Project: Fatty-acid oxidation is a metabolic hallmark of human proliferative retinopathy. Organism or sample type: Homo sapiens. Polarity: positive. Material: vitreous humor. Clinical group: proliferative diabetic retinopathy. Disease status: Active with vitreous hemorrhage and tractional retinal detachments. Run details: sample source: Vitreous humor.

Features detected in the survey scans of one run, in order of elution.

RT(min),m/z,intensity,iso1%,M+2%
6.81,127.125,9.1e5,-,-
6.81,175.140,9.1e5,-,-
6.81,756.551,7.5e5,40,-
6.81,720.590,1.4e5,49,-
6.81,361.074,1.2e5,-,-
6.82,706.538,7.3e5,39,8
6.82,393.308,4.5e5,26,-
6.82,371.327,4.0e5,29,-
6.82,728.519,2.3e5,49,-
6.83,260.106,1.0e6,-,-
6.83,149.060,8.6e5,9,-
6.83,131.049,6.3e5,7,-
6.83,364.121,4.5e5,-,-
6.83,397.111,4.4e5,23,-
6.83,103.054,2.1e5,-,-
6.83,190.086,2.0e5,-,-
6.83,584.172,1.7e5,31,-
6.83,465.098,1.5e5,20,-
6.83,109.092,1.2e5,-,-
6.84,127.125,1.8e6,9,-
6.84,263.196,6.2e5,15,-
6.84,405.161,4.0e5,24,-
6.84,217.094,2.5e5,-,-
6.84,157.110,2.4e5,-,-
6.84,365.105,2.0e5,-,-
6.84,592.222,1.9e5,26,-
6.84,188.068,1.9e5,-,-
6.84,473.148,1.5e5,25,-
6.84,190.144,1.5e5,-,-
6.84,126.118,1.3e5,-,-
6.84,107.049,1.2e5,-,-
6.84,137.087,1.1e5,-,-
6.84,88.076,6.3e5,-,-
6.84,172.133,4.3e5,8,34
6.84,600.272,1.1e5,-,-
6.86,136.076,4.5e5,-,-
6.86,346.025,1.7e5,-,-
6.86,354.075,1.3e5,-,-
6.87,413.106,1.2e5,-,-
6.88,406.132,7.0e5,17,-
6.89,178.134,1.5e5,-,-
6.90,136.076,1.6e6,8,-
6.90,124.087,1.5e6,-,-
6.90,83.060,7.3e5,-,-
6.90,123.044,3.4e5,8,-
6.90,429.101,2.9e5,21,-
6.90,497.088,1.3e5,12,-
6.91,301.285,8.9e5,16,-
6.91,136.048,7.7e5,-,-
6.91,74.071,3.6e5,-,-
6.91,372.311,2.1e5,24,-
6.91,147.044,2.0e5,-,-
6.91,119.049,1.9e5,-,-
6.91,87.055,4.6e5,-,-
6.91,122.096,3.1e5,9,-
6.91,370.295,2.0e5,22,-
6.92,362.020,3.1e5,15,-
6.92,116.107,1.4e5,-,-
6.94,112.039,1.1e5,-,-
6.95,130.097,1.4e5,-,-
6.97,174.149,1.0e6,8,-
6.97,250.178,3.6e5,-,-
6.97,253.128,1.1e5,-,-
6.98,135.003,9.6e5,-,-
6.98,226.951,1.2e6,3,-
6.98,144.065,1.8e5,-,-
6.99,124.087,1.3e6,-,-
6.99,365.277,1.0e6,18,-
6.99,158.964,5.2e5,-,-
6.99,343.295,5.0e5,19,-
6.99,90.977,4.5e5,-,-
6.99,270.978,3.7e5,-,-
6.99,216.923,2.7e5,-,-
6.99,200.085,2.7e5,-,-
7.01,102.128,7.5e5,-,-
7.02,217.107,7.2e5,-,-
7.02,149.023,6.2e5,-,-
7.02,158.154,4.6e5,7,-
7.02,80.948,4.1e5,-,-
7.02,203.053,3.4e5,-,-
7.02,189.087,2.6e5,-,-
7.02,564.359,1.8e5,20,-
7.02,111.055,1.8e5,-,-
7.02,130.050,1.5e5,-,-
7.02,124.112,1.2e5,-,-
7.02,227.175,1.2e5,-,-
7.02,82.945,1.2e5,-,-
7.03,292.132,1.4e6,9,4
7.05,144.982,7.8e5,-,-
7.05,246.091,5.5e5,-,-
7.05,202.053,2.6e5,8,-
7.05,211.119,1.7e5,-,-
7.05,224.035,1.6e5,-,-
7.05,139.063,1.6e5,-,-
7.05,159.969,1.5e5,-,-
7.05,182.985,1.8e6,4,-
7.05,141.959,1.2e6,2,5
7.05,114.091,7.5e5,-,-
7.05,138.995,2.1e5,-,-
7.05,113.964,1.4e5,-,-
